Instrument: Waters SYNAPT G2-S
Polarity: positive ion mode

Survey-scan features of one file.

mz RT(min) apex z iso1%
334.8216 23.72 4.7e2 - -
304.8947 23.72 3.3e2 - -
137.9869 23.72 2.2e2 - -
186.9002 23.72 2.1e2 - -
273.8544 23.72 1.8e2 - -
337.8600 23.80 4.8e2 - -
363.8624 23.80 4.5e2 - -
480.2743 23.80 3.1e2 - -
449.7791 23.80 2.8e2 - -
357.8501 23.80 2.5e2 - -
434.7708 23.80 2.2e2 - -
441.2955 23.80 2.2e2 - -
419.7804 23.80 2.1e2 - -
391.8212 23.80 1.6e2 - -
308.8695 23.86 6.0e2 - -
401.8038 23.86 5.8e2 - -
219.8982 23.86 3.3e2 - -
368.8365 23.86 2.3e2 - -
263.8907 23.86 2.1e2 - -
217.8929 23.92 3.0e2 - -
217.1062 23.92 2.6e2 - -
357.8379 23.92 2.5e2 - -
216.9383 23.92 2.3e2 - -
375.8157 23.92 2.3e2 - -
244.9140 23.92 1.9e2 - -
165.9385 23.92 1.7e2 - -
184.8879 23.99 1.1e3 - -
292.9005 23.99 1.1e3 - -
242.9263 23.99 2.3e2 - -
381.8196 23.99 1.9e2 - -
400.8208 23.99 1.8e2 - -
273.8898 24.05 3.7e2 - -
219.8593 24.05 2.8e2 - -
297.8723 24.05 2.8e2 - -
270.9061 24.05 2.7e2 - -
391.8143 24.05 2.3e2 - -
367.8003 24.05 1.9e2 - -
479.7537 24.05 1.8e2 - -
385.8094 24.05 1.6e2 - -
255.8796 24.13 5.8e2 - -
246.8599 24.13 3.8e2 - -
308.8731 24.13 3.7e2 - -
470.7944 24.13 2.4e2 - -
198.8943 24.13 2.1e2 - -
310.8730 24.13 2.1e2 - -
524.7513 24.13 2.1e2 - -
390.8197 24.13 1.8e2 - -
348.0735 24.19 4.5e2 - -
347.8451 24.19 3.9e2 - -
396.7855 24.19 3.2e2 - -
248.8812 24.19 2.2e2 - -
392.8245 24.19 2.1e2 - -
303.8791 24.19 2.0e2 - -
507.7506 24.27 2.9e2 - -
226.8980 24.27 2.4e2 - -
380.8290 24.27 2.2e2 - -
479.7437 24.27 2.0e2 - -
505.8052 24.27 1.9e2 - -
318.8601 24.32 4.2e2 - -
277.8675 24.32 3.7e2 - -
188.9378 24.32 3.5e2 - -
209.9402 24.32 3.3e2 - -
179.9896 24.32 2.9e2 - -
356.8075 24.32 2.2e2 - -
316.8675 24.32 2.0e2 - -
468.7974 24.32 1.7e2 - -
257.1435 24.38 3.5e2 - -
268.8756 24.38 2.1e2 - -
405.8486 24.38 1.8e2 - -
202.8935 24.38 1.7e2 - -
234.8655 24.46 5.5e2 - -
402.8093 24.46 4.2e2 - -
280.8675 24.46 2.9e2 - -
320.8590 24.46 2.7e2 - -
244.9066 24.46 2.0e2 - -
501.7576 24.46 1.4e2 - -
194.1169 24.52 1.4e3 - -
275.8891 24.52 5.3e2 - -
291.8567 24.52 2.7e2 - -
484.7586 24.52 1.7e2 - -
318.8547 24.60 4.7e2 - -
331.8420 24.60 2.4e2 - -
409.8119 24.60 2.4e2 - -
357.8338 24.60 1.8e2 - -
219.9396 24.60 1.7e2 - -
387.8319 24.73 2.4e2 - -
